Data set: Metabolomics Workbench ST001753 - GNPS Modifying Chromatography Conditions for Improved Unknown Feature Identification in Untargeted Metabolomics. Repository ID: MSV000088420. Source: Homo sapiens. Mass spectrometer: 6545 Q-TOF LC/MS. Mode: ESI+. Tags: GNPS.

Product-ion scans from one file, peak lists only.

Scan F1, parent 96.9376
55.0551;0.489
55.9453;1.000
68.9819;0.543
69.0362;0.143

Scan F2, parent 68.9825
41.0223;0.457
41.0386;1.000
42.0344;0.612

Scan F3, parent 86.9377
42.9667;0.639
43.0181;0.206
43.0553;0.069
53.9390;0.047
56.9426;0.299
57.9345;0.202
69.9346;1.000
70.9410;0.338

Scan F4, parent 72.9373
43.0419;0.028
45.0343;0.111
55.9348;0.915
56.9657;0.030
72.9371;1.000

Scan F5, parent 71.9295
41.1230;0.059
44.0505;1.000
55.0541;0.224
55.9341;0.181
55.9574;0.035
56.0496;0.129
57.0569;0.119
71.9281;0.411

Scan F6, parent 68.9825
42.3516;1.000

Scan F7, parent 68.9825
41.0389;1.000
41.1368;0.205
42.0347;0.743
65.9646;0.529
66.1744;0.042

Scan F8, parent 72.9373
44.9921;0.038
45.0337;0.103
55.9346;0.712
56.0484;0.027
72.9370;1.000

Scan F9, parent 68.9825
41.0385;1.000
42.0341;0.592

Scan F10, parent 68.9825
41.0379;1.000

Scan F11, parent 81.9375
41.0383;0.710
54.0420;1.000
55.0557;0.521

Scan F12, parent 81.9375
42.0420;0.196
53.9396;0.613
53.9697;0.050
54.0340;1.000
55.0557;0.098
65.9375;0.135
67.9513;0.790
80.0483;0.068

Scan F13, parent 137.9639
55.9317;0.106
62.9806;0.446
63.9261;0.044
65.0399;0.407
72.9374;0.525
81.9384;1.000
82.0640;0.089
95.0735;0.382
96.8950;0.225
121.0869;0.124

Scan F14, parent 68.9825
41.0386;1.000
41.0622;0.041
41.9585;0.045
42.0338;0.778

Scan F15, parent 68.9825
40.0213;0.053
40.4948;1.000
40.5182;0.106
42.0316;0.655

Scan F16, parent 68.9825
40.0193;0.256
40.0327;0.032
40.9862;0.250
40.9999;0.036
41.0384;0.521
42.0345;1.000

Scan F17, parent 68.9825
41.0383;0.606
42.0340;1.000

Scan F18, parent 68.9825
40.4952;0.718
40.5204;0.052
41.0267;0.553
41.0394;1.000
41.0663;0.030
42.1932;0.110

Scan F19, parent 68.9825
40.4938;0.575
42.0335;1.000
42.1306;0.129
43.0453;0.535

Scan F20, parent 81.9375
53.0384;1.000
67.4483;0.554

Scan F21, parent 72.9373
43.0196;0.024
45.0339;0.101
55.9346;0.660
56.0487;0.033
72.9375;1.000

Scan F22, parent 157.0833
46.9945;0.272
52.9481;0.830
66.9833;0.231
67.9354;0.332
77.0370;0.076
83.9275;0.135
83.9386;0.112
84.9294;0.223
92.9652;0.541
96.9383;1.000
106.9563;0.164
111.9709;0.224
142.0774;0.161

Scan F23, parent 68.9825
40.4952;1.000
40.5206;0.073
41.1760;0.157
42.0350;0.378

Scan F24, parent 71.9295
42.0334;0.492
44.0500;0.748
45.0270;0.080
55.0531;0.306
55.9341;0.281
55.9560;0.268
56.0484;0.163
56.1064;0.077
57.0580;0.574
71.9292;1.000

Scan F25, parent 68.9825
41.0396;1.000
41.0645;0.043
42.6438;0.045

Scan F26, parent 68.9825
41.0386;1.000
42.0340;0.731

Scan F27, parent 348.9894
71.0859;0.594
139.0094;0.509
167.0723;1.000
179.0731;0.184
191.1008;0.143
196.9654;0.405
201.1266;0.953
217.8131;0.417
247.0965;0.690
264.8370;0.380
267.2123;0.334
281.8831;0.564
290.8335;0.580
301.8902;0.470
303.8583;0.350
311.8325;0.490
331.1468;0.063

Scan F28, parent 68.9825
41.0378;0.252
41.1069;0.123
49.9915;0.673
54.0462;0.089
62.9837;1.000
63.0059;0.042

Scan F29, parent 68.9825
41.0020;0.312
41.0389;1.000
42.0328;0.126

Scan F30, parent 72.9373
45.0342;0.125
55.9350;0.775
57.0566;0.035
72.9373;1.000
